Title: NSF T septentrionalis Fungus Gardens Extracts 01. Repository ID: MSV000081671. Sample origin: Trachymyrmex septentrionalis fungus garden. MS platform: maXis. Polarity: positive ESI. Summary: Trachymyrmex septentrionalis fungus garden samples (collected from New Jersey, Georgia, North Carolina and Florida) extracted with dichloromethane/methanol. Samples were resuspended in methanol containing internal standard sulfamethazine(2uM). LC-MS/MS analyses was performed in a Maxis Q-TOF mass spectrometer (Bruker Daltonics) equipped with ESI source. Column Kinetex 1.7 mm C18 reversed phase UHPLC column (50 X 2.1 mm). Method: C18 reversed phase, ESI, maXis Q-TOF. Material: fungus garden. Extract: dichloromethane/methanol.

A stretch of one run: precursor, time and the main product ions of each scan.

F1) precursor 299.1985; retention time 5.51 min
Product m/z & INTENSITY \\
185.1283 & 7 \\
195.1149 & 6 \\
197.1338 & 20 \\
210.1393 & 4 \\
236.1533 & 7 \\
254.1935 & 8 \\
255.2056 & 4 \\
284.1772 & 30 \\
285.1798 & 7 \\
299.1978 & 100 \\

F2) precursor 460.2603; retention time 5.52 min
Product m/z & INTENSITY \\
213.0827 & 7 \\
244.1098 & 100 \\
245.1138 & 36 \\
299.1943 & 7 \\
326.1878 & 12 \\
360.1707 & 46 \\
361.1801 & 10 \\
383.1603 & 7 \\
439.1876 & 7 \\
458.3155 & 8 \\

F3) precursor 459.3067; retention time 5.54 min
Product m/z & INTENSITY \\
205.1202 & 6 \\
233.1152 & 10 \\
244.1105 & 100 \\
245.1105 & 7 \\
360.1701 & 9 \\
362.3366 & 5 \\
376.1685 & 25 \\
377.1726 & 13 \\
378.1772 & 5 \\
423.2808 & 6 \\

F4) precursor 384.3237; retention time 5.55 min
Product m/z & INTENSITY \\
199.1504 & 43 \\
211.1478 & 38 \\
219.0806 & 22 \\
229.1582 & 21 \\
239.1756 & 28 \\
301.0801 & 79 \\
302.0831 & 41 \\
315.1540 & 32 \\
364.2711 & 23 \\
384.3229 & 100 \\

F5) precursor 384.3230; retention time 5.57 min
Product m/z & INTENSITY \\
183.1164 & 4 \\
197.1315 & 5 \\
215.1411 & 11 \\
239.1790 & 7 \\
257.1862 & 13 \\
258.1930 & 6 \\
275.1135 & 3 \\
301.0789 & 15 \\
382.2718 & 5 \\
384.3228 & 100 \\

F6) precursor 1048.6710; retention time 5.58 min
Product m/z & INTENSITY \\
270.1425 & 7 \\
355.1940 & 17 \\
409.2749 & 8 \\
454.2651 & 41 \\
455.2632 & 19 \\
468.2819 & 20 \\
539.3160 & 100 \\
540.3177 & 29 \\
541.3125 & 7 \\
553.3310 & 38 \\

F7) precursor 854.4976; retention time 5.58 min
Product m/z & INTENSITY \\
424.2176 & 53 \\
442.2226 & 40 \\
443.2277 & 18 \\
509.3026 & 28 \\
612.4042 & 100 \\
613.4094 & 42 \\
655.3358 & 54 \\
656.3425 & 22 \\
811.4120 & 42 \\
812.4351 & 24 \\

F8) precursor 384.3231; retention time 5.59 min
Product m/z & INTENSITY \\
183.1158 & 6 \\
199.1469 & 3 \\
213.1627 & 3 \\
215.1410 & 10 \\
239.1817 & 5 \\
257.1888 & 15 \\
258.1914 & 4 \\
301.0809 & 15 \\
365.1634 & 3 \\
384.3232 & 100 \\

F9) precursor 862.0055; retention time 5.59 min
Product m/z & INTENSITY \\
302.1499 & 30 \\
424.2182 & 40 \\
442.2255 & 62 \\
443.2044 & 39 \\
612.4048 & 82 \\
613.4095 & 36 \\
669.3513 & 100 \\
670.3501 & 30 \\
740.3879 & 32 \\
825.4409 & 44 \\

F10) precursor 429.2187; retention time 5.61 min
Product m/z & INTENSITY \\
173.1295 & 64 \\
200.0714 & 44 \\
259.1231 & 58 \\
302.1448 & 43 \\
305.2080 & 49 \\
344.1332 & 66 \\
359.1389 & 71 \\
411.2119 & 50 \\
415.2027 & 100 \\
427.1939 & 50 \\

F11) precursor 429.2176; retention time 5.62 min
Product m/z & INTENSITY \\
199.0772 & 50 \\
213.0859 & 39 \\
220.1463 & 31 \\
225.0870 & 100 \\
241.1941 & 32 \\
273.1420 & 34 \\
290.1092 & 44 \\
331.1316 & 37 \\
380.2424 & 35 \\
410.2083 & 35 \\

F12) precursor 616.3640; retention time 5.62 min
Product m/z & INTENSITY \\
252.1171 & 6 \\
344.7452 & 6 \\
357.2106 & 5 \\
359.1301 & 7 \\
365.2208 & 6 \\
421.1641 & 5 \\
442.7472 & 6 \\
567.2114 & 6 \\
614.8458 & 8 \\
616.3607 & 100 \\

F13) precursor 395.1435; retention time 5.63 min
Product m/z & INTENSITY \\
231.1280 & 18 \\
241.1667 & 21 \\
245.0924 & 17 \\
277.0258 & 17 \\
289.1183 & 16 \\
294.0246 & 20 \\
311.2104 & 18 \\
313.2195 & 19 \\
329.1355 & 29 \\
393.2892 & 100 \\

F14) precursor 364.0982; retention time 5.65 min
Product m/z & INTENSITY \\
170.0730 & 8 \\
185.0995 & 12 \\
187.0734 & 7 \\
195.0779 & 18 \\
196.0781 & 8 \\
213.0893 & 100 \\
214.0922 & 27 \\
229.0962 & 8 \\
267.1669 & 7 \\
348.1712 & 6 \\

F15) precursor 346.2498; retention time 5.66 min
Product m/z & INTENSITY \\
180.1403 & 16 \\
197.0952 & 9 \\
200.1418 & 29 \\
211.1476 & 9 \\
226.1392 & 22 \\
262.1543 & 17 \\
264.1702 & 85 \\
298.2185 & 9 \\
344.2346 & 14 \\
346.2539 & 100 \\

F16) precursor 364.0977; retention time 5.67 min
Product m/z & INTENSITY \\
175.0696 & 13 \\
185.0957 & 22 \\
195.0771 & 33 \\
213.0896 & 97 \\
214.0901 & 15 \\
232.0929 & 75 \\
247.1196 & 100 \\
267.1249 & 13 \\
302.1444 & 11 \\
348.1717 & 19 \\

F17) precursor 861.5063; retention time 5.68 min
Product m/z & INTENSITY \\
381.2454 & 25 \\
424.2182 & 39 \\
442.2279 & 35 \\
612.4023 & 27 \\
626.4190 & 100 \\
627.4210 & 39 \\
655.3365 & 50 \\
726.3735 & 28 \\
727.3745 & 23 \\
811.4225 & 50 \\

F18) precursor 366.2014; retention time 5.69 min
Product m/z & INTENSITY \\
175.0732 & 6 \\
205.0974 & 4 \\
220.1262 & 7 \\
232.0939 & 51 \\
233.0925 & 7 \\
247.1165 & 100 \\
248.1201 & 12 \\
267.1169 & 5 \\
348.1701 & 5 \\
366.1997 & 22 \\

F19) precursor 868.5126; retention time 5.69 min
Product m/z & INTENSITY \\
381.2472 & 33 \\
424.2138 & 48 \\
442.2264 & 52 \\
626.4176 & 100 \\
627.4208 & 35 \\
666.4131 & 24 \\
669.3518 & 85 \\
670.3630 & 27 \\
740.3882 & 43 \\
825.4427 & 33 \\

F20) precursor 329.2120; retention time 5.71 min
Product m/z & INTENSITY \\
176.9000 & 21 \\
183.1175 & 19 \\
185.1268 & 17 \\
237.0878 & 21 \\
237.1426 & 24 \\
249.1241 & 100 \\
256.1541 & 22 \\
263.1042 & 22 \\
298.1315 & 19 \\
329.2119 & 27 \\

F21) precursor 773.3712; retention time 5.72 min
Product m/z & INTENSITY \\
175.0135 & 5 \\
275.0670 & 6 \\
331.1278 & 100 \\
332.1294 & 20 \\
387.1894 & 54 \\
388.1938 & 14 \\
389.2098 & 19 \\
409.1725 & 7 \\

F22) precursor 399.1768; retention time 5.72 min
Product m/z & INTENSITY \\
191.1408 & 8 \\
203.0686 & 11 \\
203.1396 & 6 \\
224.1030 & 12 \\
281.1499 & 4 \\
297.1795 & 6 \\
353.2446 & 100 \\
354.2481 & 21 \\
355.2482 & 5 \\
379.1917 & 5 \\

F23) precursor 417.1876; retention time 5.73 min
Product m/z & INTENSITY \\
199.1120 & 29 \\
203.0686 & 73 \\
204.0706 & 25 \\
217.1210 & 57 \\
221.0776 & 100 \\
222.0823 & 59 \\
237.1261 & 78 \\
246.1163 & 29 \\
315.1782 & 24 \\
316.1787 & 31 \\

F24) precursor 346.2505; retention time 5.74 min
Product m/z & INTENSITY \\
200.1451 & 22 \\
264.1732 & 69 \\
265.1739 & 16 \\
298.2134 & 14 \\
299.2213 & 5 \\
346.2500 & 100 \\

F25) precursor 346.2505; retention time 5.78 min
Product m/z & INTENSITY \\
200.1426 & 23 \\
264.1710 & 100 \\
265.1774 & 14 \\
346.2502 & 92 \\

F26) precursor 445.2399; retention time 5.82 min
Product m/z & INTENSITY \\
173.0794 & 59 \\
174.0858 & 10 \\
217.1053 & 100 \\
218.1094 & 10 \\
255.1573 & 68 \\
256.1635 & 13 \\
273.1679 & 9 \\
345.1515 & 23 \\
401.2148 & 10 \\
445.2382 & 28 \\

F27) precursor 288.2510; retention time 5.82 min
Product m/z & INTENSITY \\
207.0562 & 5 \\
226.2163 & 13 \\
227.1987 & 100 \\
228.2016 & 17 \\
270.2385 & 38 \\
271.2422 & 9 \\
286.2524 & 4 \\

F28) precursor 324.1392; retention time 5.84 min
Product m/z & INTENSITY \\
197.0556 & 31 \\
205.1232 & 58 \\
240.1728 & 37 \\
245.0718 & 29 \\
277.1371 & 79 \\
278.1421 & 53 \\
279.1159 & 100 \\
279.1698 & 30 \\
290.0783 & 41 \\
322.2551 & 53 \\

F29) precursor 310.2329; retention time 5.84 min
Product m/z & INTENSITY \\
180.9953 & 48 \\
181.9863 & 100 \\
188.0956 & 33 \\
203.0566 & 32 \\
205.0452 & 26 \\
207.9899 & 55 \\
208.9898 & 64 \\
209.9873 & 87 \\
213.0884 & 34 \\
308.2382 & 42 \\

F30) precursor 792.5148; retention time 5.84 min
Product m/z & INTENSITY \\
257.1069 & 3 \\
268.1637 & 2 \\
271.1279 & 1 \\
324.1395 & 1 \\
356.1819 & 4 \\
378.2488 & 1 \\
385.2412 & 1 \\
468.2155 & 1 \\
504.2664 & 1 \\
792.5129 & 100 \\

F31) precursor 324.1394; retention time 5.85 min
Product m/z & INTENSITY \\
195.0786 & 15 \\
239.1616 & 15 \\
240.1754 & 18 \\
249.1229 & 14 \\
265.1880 & 15 \\
277.1388 & 100 \\
278.1438 & 18 \\
279.1204 & 16 \\
281.1803 & 18 \\
322.2486 & 21 \\

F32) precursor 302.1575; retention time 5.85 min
Product m/z & INTENSITY \\
173.1277 & 40 \\
187.1446 & 23 \\
193.1208 & 55 \\
199.1229 & 25 \\
201.1606 & 87 \\
205.1193 & 47 \\
221.1987 & 85 \\
255.2041 & 21 \\
257.2239 & 72 \\
300.2676 & 100 \\

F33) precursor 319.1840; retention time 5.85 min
Product m/z & INTENSITY \\
213.1600 & 7 \\
219.1732 & 100 \\
220.1770 & 7 \\
231.2100 & 7 \\
246.2273 & 8 \\
255.2069 & 35 \\
256.2097 & 8 \\
271.2025 & 7 \\
273.2201 & 53 \\
274.2226 & 13 \\

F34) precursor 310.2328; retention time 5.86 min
Product m/z & INTENSITY \\
177.0911 & 67 \\
195.1188 & 40 \\
207.9855 & 40 \\
208.1783 & 45 \\
221.0475 & 76 \\
246.1324 & 73 \\
260.0541 & 54 \\
269.1264 & 46 \\
281.0925 & 100 \\
308.3052 & 67 \\

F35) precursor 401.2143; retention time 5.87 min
Product m/z & INTENSITY \\
173.0797 & 100 \\
221.0793 & 14 \\
255.1601 & 83 \\
273.1623 & 21 \\
274.2171 & 14 \\
282.0874 & 14 \\
353.2432 & 22 \\
354.2426 & 22 \\
359.2110 & 14 \\
401.2148 & 63 \\

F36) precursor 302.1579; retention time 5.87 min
Product m/z & INTENSITY \\
200.1453 & 30 \\
201.1690 & 19 \\
221.2020 & 83 \\
224.2126 & 25 \\
237.0582 & 23 \\
255.2153 & 27 \\
257.2251 & 21 \\
258.2252 & 35 \\
273.0766 & 27 \\
300.2697 & 100 \\

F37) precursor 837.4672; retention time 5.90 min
Product m/z & INTENSITY \\
271.1268 & 77 \\
272.1289 & 10 \\
284.1575 & 18 \\
343.1261 & 10 \\
356.2146 & 15 \\
369.2104 & 22 \\
384.2085 & 100 \\
385.2119 & 41 \\
469.2605 & 48 \\
470.2663 & 15 \\

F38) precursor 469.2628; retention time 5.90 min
Product m/z & INTENSITY \\
261.1788 & 11 \\
262.0701 & 10 \\
271.1258 & 12 \\
273.1262 & 11 \\
336.2153 & 11 \\
353.2469 & 11 \\
372.1780 & 10 \\
408.2896 & 10 \\
409.2177 & 10 \\
467.2224 & 100 \\

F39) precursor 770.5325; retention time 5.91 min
Product m/z & INTENSITY \\
271.1622 & 68 \\
356.2519 & 29 \\
384.2469 & 100 \\
385.2477 & 19 \\
483.3137 & 47 \\
484.3159 & 14 \\
512.3372 & 15 \\
540.3336 & 54 \\
541.3394 & 12 \\
752.5229 & 12 \\

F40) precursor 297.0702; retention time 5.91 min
Product m/z & INTENSITY \\
166.9816 & 4 \\
182.0915 & 4 \\
197.9646 & 19 \\
199.9590 & 6 \\
214.9920 & 100 \\
215.9774 & 48 \\
253.0972 & 5 \\
266.0309 & 4 \\
268.2617 & 13 \\
279.1799 & 4 \\

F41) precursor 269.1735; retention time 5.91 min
Product m/z & INTENSITY \\
195.1368 & 10 \\
203.0873 & 15 \\
205.1003 & 16 \\
215.0828 & 100 \\
216.0887 & 23 \\
219.2124 & 20 \\
233.0918 & 32 \\
234.0939 & 9 \\
249.1277 & 6 \\
267.1723 & 7 \\

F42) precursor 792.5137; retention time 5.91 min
Product m/z & INTENSITY \\
270.1441 & 1 \\
272.1598 & 1 \\
384.2405 & 1 \\
437.1862 & 1 \\
484.3144 & 1 \\
513.3367 & 1 \\
561.8054 & 1 \\
692.4159 & 1 \\
790.5128 & 1 \\
792.5143 & 100 \\

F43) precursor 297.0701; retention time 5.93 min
Product m/z & INTENSITY \\
182.1114 & 14 \\
183.1139 & 15 \\
197.1313 & 33 \\
211.1447 & 43 \\
214.9933 & 38 \\
222.1283 & 15 \\
252.1741 & 36 \\
253.1906 & 73 \\
268.2624 & 100 \\
270.1821 & 14 \\

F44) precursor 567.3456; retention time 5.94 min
Product m/z & INTENSITY \\
214.1538 & 20 \\
225.0875 & 16 \\
256.1236 & 12 \\
270.1433 & 100 \\
335.1949 & 16 \\
359.2178 & 29 \\
383.2217 & 26 \\
384.2249 & 16 \\
464.2859 & 14 \\
565.3006 & 16 \\

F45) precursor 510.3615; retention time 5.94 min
Product m/z & INTENSITY \\
183.1478 & 31 \\
197.0942 & 9 \\
211.1425 & 100 \\
212.1463 & 6 \\
324.2281 & 51 \\
325.2328 & 14 \\
358.1680 & 6 \\
377.3163 & 6 \\
448.0788 & 6 \\
480.1830 & 6 \\

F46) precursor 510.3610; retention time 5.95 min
Product m/z & INTENSITY \\
183.1471 & 34 \\
211.1426 & 100 \\
212.1391 & 20 \\
234.1510 & 17 \\
324.2294 & 54 \\
325.2312 & 30 \\
327.1961 & 15 \\
330.1764 & 21 \\
376.1573 & 15 \\
499.8144 & 16 \\

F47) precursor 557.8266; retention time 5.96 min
Product m/z & INTENSITY \\
450.7610 & 12 \\
451.2735 & 17 \\
464.2626 & 12 \\
465.2674 & 10 \\
493.2875 & 23 \\
493.8017 & 13 \\
494.2885 & 14 \\
548.8229 & 9 \\
550.3001 & 9 \\
557.8245 & 100 \\

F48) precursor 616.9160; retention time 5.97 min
Product m/z & INTENSITY \\
201.1571 & 56 \\
215.1729 & 28 \\
270.1404 & 45 \\
369.2105 & 37 \\
383.2255 & 77 \\
468.2795 & 50 \\
482.2925 & 100 \\
483.2950 & 34 \\
567.3431 & 58 \\
615.3608 & 28 \\

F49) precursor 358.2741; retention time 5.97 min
Product m/z & INTENSITY \\
200.1432 & 53 \\
214.1575 & 30 \\
244.1097 & 43 \\
261.2205 & 15 \\
276.1731 & 42 \\
276.2056 & 19 \\
278.1883 & 100 \\
295.2132 & 16 \\
313.2206 & 62 \\
358.2712 & 35 \\

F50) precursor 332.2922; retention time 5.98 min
Product m/z & INTENSITY \\
177.1262 & 6 \\
191.1417 & 10 \\
211.1115 & 17 \\
233.1882 & 100 \\
234.1889 & 11 \\
268.2646 & 8 \\
269.2662 & 9 \\
285.2238 & 12 \\
295.2126 & 22 \\
313.2145 & 10 \\

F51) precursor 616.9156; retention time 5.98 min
Product m/z & INTENSITY \\
201.1569 & 89 \\
215.1731 & 20 \\
270.1425 & 72 \\
369.2173 & 19 \\
383.2266 & 78 \\
384.2295 & 17 \\
468.2782 & 27 \\
482.2933 & 100 \\
483.2991 & 17 \\
567.3436 & 44 \\

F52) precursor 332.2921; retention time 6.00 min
Product m/z & INTENSITY \\
177.1269 & 11 \\
191.1403 & 8 \\
233.1877 & 100 \\
234.1916 & 21 \\
268.2570 & 13 \\
269.2633 & 34 \\
270.2666 & 7 \\
313.2152 & 15 \\
317.0805 & 7 \\
332.2889 & 8 \\

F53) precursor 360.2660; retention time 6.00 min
Product m/z & INTENSITY \\
200.1407 & 32 \\
214.1576 & 12 \\
243.1037 & 8 \\
244.1098 & 37 \\
245.1253 & 12 \\
278.1868 & 77 \\
279.1898 & 22 \\
313.2185 & 11 \\
358.2463 & 24 \\
360.2628 & 100 \\

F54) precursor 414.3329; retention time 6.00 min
Product m/z & INTENSITY \\
209.1325 & 4 \\
237.1253 & 100 \\
238.1277 & 18 \\
315.1712 & 45 \\
316.1764 & 8 \\

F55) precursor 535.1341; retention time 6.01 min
Product m/z & INTENSITY \\
185.0597 & 18 \\
211.1407 & 18 \\
239.0281 & 57 \\
240.0271 & 21 \\
270.1393 & 43 \\
315.1232 & 18 \\
383.2256 & 18 \\
426.2717 & 17 \\
532.3431 & 100 \\
533.3452 & 65 \\

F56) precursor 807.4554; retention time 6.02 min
Product m/z & INTENSITY \\
257.1112 & 73 \\
258.1136 & 10 \\
268.1637 & 16 \\
342.1985 & 25 \\
353.2135 & 14 \\
355.1966 & 9 \\
356.1796 & 10 \\
370.1965 & 100 \\
371.1940 & 20 \\
455.2465 & 38 \\

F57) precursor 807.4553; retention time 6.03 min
Product m/z & INTENSITY \\
257.1123 & 70 \\
258.1159 & 12 \\
268.1634 & 19 \\
328.1884 & 13 \\
342.2002 & 27 \\
353.2162 & 17 \\
370.1947 & 100 \\
371.1968 & 22 \\
455.2465 & 52 \\
456.2501 & 10 \\

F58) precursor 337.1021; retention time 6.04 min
Product m/z & INTENSITY \\
183.1192 & 16 \\
185.1305 & 22 \\
199.1178 & 24 \\
212.1552 & 20 \\
254.1876 & 19 \\
256.2618 & 24 \\
304.0299 & 15 \\
334.2422 & 16 \\
335.2503 & 16 \\
337.1037 & 100 \\

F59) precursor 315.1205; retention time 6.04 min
Product m/z & INTENSITY \\
194.1122 & 4 \\
211.2026 & 6 \\
253.1932 & 4 \\
268.2609 & 100 \\
269.2632 & 22 \\
270.2664 & 5 \\
313.2722 & 9 \\

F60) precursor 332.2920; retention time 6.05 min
Product m/z & INTENSITY \\
177.1250 & 9 \\
184.0899 & 4 \\
191.1431 & 7 \\
215.1733 & 6 \\
233.1892 & 100 \\
234.1922 & 33 \\
238.0652 & 4 \\
268.2611 & 12 \\
269.2634 & 64 \\
314.1641 & 4 \\
